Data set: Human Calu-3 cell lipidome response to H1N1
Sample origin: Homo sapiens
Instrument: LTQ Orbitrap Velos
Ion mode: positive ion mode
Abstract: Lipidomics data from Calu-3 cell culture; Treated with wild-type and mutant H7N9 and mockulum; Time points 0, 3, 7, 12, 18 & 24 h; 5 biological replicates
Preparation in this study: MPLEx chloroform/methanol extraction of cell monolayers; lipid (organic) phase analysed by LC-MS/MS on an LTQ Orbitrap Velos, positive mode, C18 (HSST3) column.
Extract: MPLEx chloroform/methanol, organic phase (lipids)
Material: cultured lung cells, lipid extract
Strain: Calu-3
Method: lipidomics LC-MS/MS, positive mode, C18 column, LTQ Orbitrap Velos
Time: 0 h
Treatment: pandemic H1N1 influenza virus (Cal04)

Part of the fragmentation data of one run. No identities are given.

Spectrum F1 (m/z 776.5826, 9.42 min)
184.0093 84
213.0399 95
400.2845 105
428.1778 146
431.2888 76
492.1557 73
523.2513 74
576.2753 94
591.5279 999
593.3766 73
612.3516 110
618.5013 75
646.5516 67
678.6329 69
691.3186 311
713.3671 72
716.5426 194
718.2145 90
730.2896 75
730.9882 95
732.3827 162
759.4946 173

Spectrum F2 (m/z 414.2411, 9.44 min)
255.1414 27
256.1924 29
270.2239 30
301.1042 21
313.1745 56
337.2904 43
353.1877 26
354.1887 26
368.3195 26
369.1532 999
369.9917 33
396.4510 81
397.3053 77
405.6526 39

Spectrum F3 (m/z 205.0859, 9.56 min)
123.1005 109
135.0455 52
145.0676 111
146.9016 741
148.0491 74
149.0686 301
163.0215 282
164.0879 818
177.1075 120
187.0764 999
187.9849 574
202.1462 73

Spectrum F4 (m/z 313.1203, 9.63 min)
91.0631 95
129.0320 70
148.9593 58
175.0714 226
183.0294 166
185.1583 31
193.0827 94
201.1297 57
205.0462 496
207.1635 33
212.9971 35
227.0791 95
231.1507 71
239.0840 153
249.2061 28
253.1902 110
256.9817 999
271.2425 122
283.1774 55
285.1793 36
295.1784 324
296.2218 28

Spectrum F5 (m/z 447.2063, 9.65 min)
141.1142 30
289.1042 42
297.1942 36
335.0740 31
353.1416 656
391.1489 999
429.1461 23

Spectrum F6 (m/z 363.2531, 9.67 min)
99.1311 256
133.1449 22
149.0276 153
177.0352 28
195.2008 45
199.2224 21
241.2049 146
247.0530 999
265.2191 213
291.1361 39
303.1287 83
317.3315 176
318.9717 39
331.3204 21
345.2136 225
346.3640 63

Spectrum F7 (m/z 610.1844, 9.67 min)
149.0446 539
160.0366 24
167.0552 121
221.0840 640
225.0429 55
239.0950 283
266.9981 155
268.9772 64
281.0507 299
285.0092 986
297.1665 25
299.0613 440
308.9019 25
341.0154 40
344.9768 156
355.0697 999
387.7729 24
389.4568 27
400.9846 266
415.0379 56
418.9939 156
573.0989 27

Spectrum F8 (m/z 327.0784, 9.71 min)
104.9763 426
175.0224 25
193.1660 20
204.9486 87
207.1392 162
221.1429 32
223.0053 999
231.1763 44
235.1606 23
249.2342 54
251.0131 801
253.2107 86
267.0251 40
281.1622 50
283.1447 37
291.1857 22
299.2830 33
309.2480 143
310.1826 20

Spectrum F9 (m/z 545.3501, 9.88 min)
391.3598 133
403.8357 147
450.7418 112
459.9678 627
461.0176 219
471.2990 156
485.2137 999
486.0974 411
487.4565 255
488.6850 214
500.6059 366
501.5258 549
502.6552 123
510.3230 138
516.1805 140
518.1773 173
524.1967 114
526.6788 320
527.5829 906
528.4405 628
529.3493 156
536.7288 252

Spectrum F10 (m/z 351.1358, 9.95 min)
105.0512 16
175.1848 19
187.1119 33
231.1793 24
252.9924 14
259.2033 18
266.7885 24
269.1323 33
273.0912 12
281.1310 16
290.3287 34
291.1306 35
295.0724 36
305.2459 219
307.1986 46
309.2480 18
315.2293 34
319.2565 19
323.2111 25
333.2900 286
334.2369 32
351.1332 999

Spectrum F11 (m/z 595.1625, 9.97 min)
108.0442 37
117.0100 999
147.0209 32
147.0800 55
147.1165 98
164.9210 23
239.0455 22
283.0181 55
295.1096 33
313.2729 35
376.9890 33
393.0853 54
407.0053 642
408.0099 50
477.2916 21
502.1060 37
509.0914 66
539.1011 37
565.1558 40
578.1389 42
595.1607 698

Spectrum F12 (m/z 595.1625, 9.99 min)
403.2986 24
407.0983 42
415.3244 78
502.1252 25
509.1325 35
533.0323 24
534.4377 27
535.1662 76
537.3420 70
539.1188 999
540.2076 37
551.0798 39
559.4867 29
565.2283 204
574.9088 27
576.6102 47
577.3056 162
578.1340 100
586.2391 21

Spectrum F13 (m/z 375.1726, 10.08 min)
263.0356 36
319.0910 999
330.1782 23
357.1954 46

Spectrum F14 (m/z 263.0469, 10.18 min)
105.0002 251
131.1153 28
135.1730 22
137.0957 32
149.0860 35
153.2001 30
163.0675 70
165.0960 49
167.0548 32
179.0891 60
181.1500 47
187.1358 38
189.2393 62
191.0715 24
193.2206 22
205.1490 97
207.1735 53
217.1371 73
221.1161 30
227.2633 35
245.1297 999
246.0070 35

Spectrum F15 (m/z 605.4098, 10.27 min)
265.2440 60
267.3047 29
509.3409 36
531.6785 26
544.9719 45
546.3565 233
547.3505 999
560.7113 21
562.4058 24
587.3471 49
588.3195 46
591.4016 24

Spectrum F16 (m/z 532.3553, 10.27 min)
319.1089 48
375.1716 999
431.2340 662
487.2964 208

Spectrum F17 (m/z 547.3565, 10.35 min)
165.0063 83
176.9959 27
341.0436 89
371.1633 191
449.2428 35
473.4096 29
487.2440 547
488.3047 78
489.6578 23
491.1111 27
502.5095 36
503.3389 27
504.2905 25
506.7464 22
515.1968 999
529.2981 154
530.4786 68
538.2445 111
538.9739 57

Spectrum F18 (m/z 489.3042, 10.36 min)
319.1097 49
320.1117 145
321.1152 138
375.1717 86
376.1751 656
377.1778 999
432.2381 51
433.2401 149

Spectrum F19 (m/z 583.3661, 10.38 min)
97.0762 432
106.9889 67
118.1359 67
199.2109 63
206.8078 72
228.8868 70
252.3182 64
311.7076 80
325.2183 65
357.4180 83
357.7222 65
369.1456 106
387.1519 190
419.5079 68
435.3035 73
450.9361 65
525.2447 424
543.2538 999
561.2657 234

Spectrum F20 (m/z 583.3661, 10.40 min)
351.2663 200
352.1441 74
437.3579 65
438.2688 68
439.2597 66
465.3201 78
481.1067 89
491.1979 77
492.2096 79
501.8761 114
511.7864 180
518.7741 113
523.2882 156
525.3470 999
526.3684 60
541.1212 81
565.2766 380
566.3100 199
569.5591 64
571.6998 170
574.9608 152
575.7669 84

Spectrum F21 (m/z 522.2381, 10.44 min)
236.2297 65
259.2361 68
337.4163 156
364.2189 81
370.9023 98
406.0395 105
409.0410 63
430.2469 167
449.2000 184
460.2598 120
461.1363 108
462.2813 265
463.1298 179
464.1353 182
466.0963 123
472.6641 89
475.4678 146
477.8807 140
491.2986 129
503.7130 697
504.4666 991
505.3238 999

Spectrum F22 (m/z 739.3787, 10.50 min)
196.9795 102
253.0570 326
356.9875 138
422.2724 106
426.2280 143
487.2748 108
531.4062 282
545.3104 999
641.4288 535
654.0829 136
675.2065 118
678.5643 103
679.4537 301
695.2507 302
696.3125 92
698.3364 84
702.5244 107
703.4822 140
720.7455 160
721.4448 589
722.3654 850
730.4529 165

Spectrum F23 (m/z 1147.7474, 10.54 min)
490.0174 484
616.5109 779
617.4203 324
667.0729 358
785.4114 225
812.1449 369
835.1727 297
844.6093 999
859.3181 366
875.6770 309
894.2520 281
901.1179 231
1034.5271 318
1060.7739 977
1062.0023 220
1063.4854 145
1127.6830 252
1137.6320 630

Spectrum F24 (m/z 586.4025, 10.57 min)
431.3059 100
451.0129 25
475.1374 42
487.2549 372
525.2161 537
526.2711 999
527.2527 337
528.3135 29
529.2630 55
530.2332 72
531.1240 54
543.3353 24
544.1620 32
545.3048 126
550.2209 91
567.3922 53
568.3994 148
569.3770 636
569.9964 34

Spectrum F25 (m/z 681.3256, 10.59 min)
194.9760 999
195.8430 44
417.1030 51
525.3375 41
528.1475 41
531.6565 40
547.1657 45
565.3547 38
573.3846 41
578.6250 48
583.3644 56
604.3725 53
609.3783 111
621.6086 101
623.4798 70
637.5471 100
638.8771 45
663.3450 386
664.4295 126
671.7617 82
672.4956 73
674.8779 148

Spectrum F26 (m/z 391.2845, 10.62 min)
113.0604 229
149.0151 620
167.0505 120
260.0335 24
260.9858 125
279.0427 999
317.2867 35
331.3317 29
333.9043 25
345.3151 28
373.2952 164

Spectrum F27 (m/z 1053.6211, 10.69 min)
531.4468 230
551.2618 426
565.4108 513
705.3452 393
735.3622 260
837.6107 499
859.2611 248
866.5216 403
979.6064 356
992.6293 245
997.5151 999
1010.4653 877
1017.7419 199
1021.6863 480
1023.5950 711
1024.5374 187
1025.2863 472
1031.3936 529
1035.6586 532
1037.2900 310
1045.4004 308
1047.9526 307

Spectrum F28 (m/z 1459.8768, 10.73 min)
443.4035 81
879.3842 240
940.1522 215
978.8723 113
1049.3287 174
1151.8634 204
1233.7384 311
1280.4900 411
1371.8027 249
1389.6483 485
1401.8431 267
1402.6909 158
1417.2386 851
1433.6572 999
1442.8865 283
1444.0343 841

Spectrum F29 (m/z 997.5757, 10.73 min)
94.8635 37
199.8213 40
213.8188 40
227.8905 41
273.0835 36
308.8902 46
315.7127 40
356.3295 35
381.2716 36
487.4843 52
492.7205 39
509.2778 594
510.2816 999
511.2852 554
531.2714 80
558.0063 42
627.8473 40
707.2438 35
788.7682 36
887.5583 36
947.6774 38

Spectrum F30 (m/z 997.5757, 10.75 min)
509.2987 587
510.3126 999
511.3229 553

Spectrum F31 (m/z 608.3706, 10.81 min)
405.4930 134
434.1957 52
490.9424 79
503.3759 114
527.4410 50
528.3434 187
532.5553 128
548.1731 999
549.2691 523
550.2430 465
551.2614 240
552.3245 103
553.1318 539
565.2921 222
568.1361 51
570.2114 81
572.2167 191
590.4647 62
591.3511 651
592.4172 102
593.3505 176
606.1324 81

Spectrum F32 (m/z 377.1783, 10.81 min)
263.0464 72
264.0500 257
265.0521 314
319.1082 30
320.1124 342
321.1151 999
377.1778 756

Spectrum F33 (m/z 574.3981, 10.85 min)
90.0267 64
96.0234 59
108.0117 65
119.8777 47
131.9166 61
166.1783 59
172.8752 79
227.0812 52
246.0015 55
263.7417 61
375.1709 999
411.1827 66
411.3923 63
431.2338 819
432.2300 82
446.2138 56
487.2979 175
555.1770 53
558.1765 86

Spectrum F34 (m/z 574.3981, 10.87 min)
369.1882 35
386.7899 35
431.2424 139
442.4273 47
476.3466 32
487.3357 999
488.3973 78
500.2888 47
502.5116 45
511.6935 43
516.3786 48
518.3614 122
530.3555 80
531.3306 56
538.4954 42
539.3273 99
542.2477 37
547.1074 122
556.4670 300
557.3867 411
565.3559 164
566.0488 52

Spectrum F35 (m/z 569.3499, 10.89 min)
95.0849 37
101.0322 28
133.0846 30
175.2254 28
182.8867 41
217.0243 39
246.2713 30
272.7232 33
272.8535 27
350.4058 35
361.8616 26
375.1593 85
405.3117 161
406.2819 27
457.1643 51
460.7757 30
475.1707 150
510.2838 181
511.2843 999
513.2236 93
531.2328 126
554.1591 146

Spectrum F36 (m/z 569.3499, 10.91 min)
169.1339 39
221.1067 44
295.1258 42
375.6637 40
377.3651 42
380.2027 40
384.1715 66
449.1161 64
467.3436 150
487.0453 49
509.2055 232
510.3425 218
511.3691 985
513.2448 999
525.2833 52
528.2232 47
533.2754 55
551.2743 557
552.1871 157
553.0970 82
557.1347 54
560.5319 295

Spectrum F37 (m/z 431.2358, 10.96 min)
98.9843 122
208.9527 27
263.0467 93
319.1092 553
375.1717 999

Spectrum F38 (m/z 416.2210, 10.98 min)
171.0616 39
172.0453 25
228.1186 74
261.2073 48
297.2741 132
300.1318 40
307.1989 47
309.1881 43
325.0527 30
327.2408 32
330.9324 65
343.2544 37
345.1799 69
346.2371 25
354.3671 31
356.1370 47
360.2147 55
370.2100 95
371.2061 64
398.3085 383
399.2765 999
407.1858 31

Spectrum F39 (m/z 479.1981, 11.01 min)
117.0100 42
147.1168 36
149.0361 51
163.0519 24
179.0467 68
181.0260 361
189.0309 31
193.0621 48
245.0937 41
353.1873 21
369.1824 999
383.1989 27
391.1080 39
423.1331 57
447.1694 220
479.1954 122

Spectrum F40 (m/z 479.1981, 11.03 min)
267.2833 394
366.1250 119
369.2982 885
401.1577 82
423.1987 999
433.2388 222
447.3160 308
449.0024 78

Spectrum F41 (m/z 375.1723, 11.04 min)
263.0465 463
319.1090 999
375.1716 562

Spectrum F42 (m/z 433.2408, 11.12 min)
98.9842 999
208.9528 249
210.9497 341
212.9467 47
320.9191 53
322.9159 49
376.1746 31
377.1774 98

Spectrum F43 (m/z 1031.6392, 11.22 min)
292.3651 65
515.5031 49
531.4311 108
542.3638 52
748.4161 80
757.9229 63
843.6776 84
898.3899 97
907.6913 68
918.5602 58
919.6824 50
920.6104 109
971.5490 73
974.6211 456
975.5370 999
976.6271 237
999.4508 59
1002.3971 92
1012.5597 54
1013.7185 470
1014.4310 107
1015.1921 111

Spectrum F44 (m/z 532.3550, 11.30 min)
195.0026 62
319.1100 30
320.1127 42
339.2898 26
375.1716 480
376.1752 999
431.2336 231
432.2374 820
487.2946 26
488.3002 283

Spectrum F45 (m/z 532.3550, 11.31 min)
431.2372 52
432.2141 187
487.3121 119
488.3069 999

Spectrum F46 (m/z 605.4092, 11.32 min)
153.1595 65
265.2281 683
267.2443 218
321.3626 92
387.0643 66
488.4275 55
503.3813 98
509.3941 49
526.5600 68
531.6281 75
546.3952 297
547.3797 999
548.1919 82
549.4366 108
562.3861 82
563.3443 86
564.3057 110
570.2184 80
574.9106 53
587.6226 182
588.4205 120
591.4023 78

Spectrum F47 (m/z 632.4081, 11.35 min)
146.0384 80
177.1898 26
406.4256 27
485.0405 31
527.4736 33
531.3246 47
532.2447 54
547.3541 130
550.3669 67
560.4480 41
570.4630 48
572.2280 999
573.2627 39
576.2543 33
586.2737 26
588.1713 31
589.3223 43
590.3356 50
597.0762 25
613.6676 62
614.4027 241
615.4838 153

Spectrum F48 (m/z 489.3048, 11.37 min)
319.1098 57
320.1125 214
321.1153 173
375.1685 108
376.1746 636
377.1776 999
431.2189 29
432.2362 24
433.2396 110

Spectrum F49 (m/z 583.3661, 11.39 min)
97.0761 480
99.0671 41
123.0089 48
131.9434 41
241.1492 47
245.2865 46
262.1433 42
266.2223 53
342.2654 42
384.0182 60
427.8538 47
525.2491 584
543.2551 999
561.2642 210

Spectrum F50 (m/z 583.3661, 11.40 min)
250.0636 27
266.9698 25
323.3151 32
341.3383 24
395.2470 48
437.2063 29
482.9964 43
485.3370 25
487.1856 27
520.0620 23
523.5754 88
525.3169 999
541.1423 27
542.1581 43
549.4807 31
564.7740 33
565.4044 139
566.3496 102
569.0112 26

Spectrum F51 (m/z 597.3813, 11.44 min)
183.9646 99
294.2923 185
313.1155 445
366.2774 91
409.4076 999
416.2039 107
491.3318 201
495.4861 485
511.0081 422
539.2037 222
541.3887 320
554.3176 545
555.1917 78
561.6277 225
565.2046 141
566.6143 393
567.3922 198
577.0845 197
579.8480 325
587.3315 362

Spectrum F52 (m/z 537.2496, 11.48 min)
149.0446 860
150.0430 182
167.0555 146
168.0563 76
221.0840 109
223.0623 93
281.0505 739
282.0508 837
299.0610 823
300.0615 999
327.9632 68
342.0186 100
344.9744 159
345.9758 227
359.0270 142
360.0275 259
369.1823 539
415.0398 221
416.0365 709
431.2136 92
443.1872 64
515.4954 66

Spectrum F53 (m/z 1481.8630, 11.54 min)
824.4246 274
827.6588 150
882.6494 262
973.3906 545
974.8809 169
995.5743 999
997.2157 454
1132.7148 208
1134.5687 382
1199.8391 233
1246.5894 141
1252.3715 327
1274.7736 419
1385.6272 181
1395.7709 214
1425.7330 809
1427.2635 220
1437.3732 279
1438.6019 293
1446.0007 238
1455.2560 314
1463.6382 447

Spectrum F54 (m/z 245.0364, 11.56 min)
131.0061 685
146.9975 435
202.9650 999
217.0725 924

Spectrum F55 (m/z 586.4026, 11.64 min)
487.2695 241
525.3533 408
526.2562 999
527.3475 115
528.2261 31
529.2749 33
530.2183 58
531.1770 58
542.8565 29
544.2127 23
545.3251 77
547.2521 28
550.1431 43
551.2505 34
568.7719 175
569.4365 360

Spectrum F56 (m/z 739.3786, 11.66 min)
253.1032 142
441.3460 103
471.9450 119
531.2476 460
545.3676 999
554.4974 128
563.2543 95
591.3148 177
619.4565 139
621.4335 123
625.5321 123
641.4338 287
668.6003 124
677.0627 147
679.5352 270
680.2838 229
684.3611 95
695.3499 299
707.2743 129
710.3818 124
721.4388 507
722.4807 269

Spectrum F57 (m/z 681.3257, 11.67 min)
191.0987 86
194.9777 999
493.3829 147
495.2837 144
502.2075 88
519.7025 91
565.4679 91
571.2870 97
581.4862 197
590.6072 138
606.2221 90
607.4116 211
621.4608 261
622.2023 118
623.0417 265
625.6168 102
638.3057 94
645.3498 101
649.0381 121
662.7914 165
663.5208 387
664.2502 158

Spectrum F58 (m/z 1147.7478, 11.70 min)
574.3950 314
595.5713 551
616.3425 419
661.6765 642
874.0515 525
922.4358 550
1014.7974 296
1059.4380 385
1060.6991 898
1061.8225 330
1085.8865 291
1090.4540 249
1092.0244 462
1093.5619 944
1101.1599 746
1104.6261 467
1118.4636 999
1119.4559 532
1120.7595 250
1129.4089 524
1139.1997 439
1145.4615 472

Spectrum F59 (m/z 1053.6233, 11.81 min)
501.3552 191
529.3903 423
531.2126 492
546.4405 172
585.3849 183
781.4650 744
825.6134 245
921.5688 283
973.0004 302
991.6028 456
997.6061 999
998.5610 179
1004.1383 340
1005.4968 282
1010.2935 295
1014.2333 284
1023.2482 291
1026.3308 350
1035.4900 370
1036.4396 565
1041.6532 244
1046.3702 585

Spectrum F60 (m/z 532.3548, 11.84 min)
319.1093 38
375.1717 999
431.2341 833
487.2964 301
532.3531 55
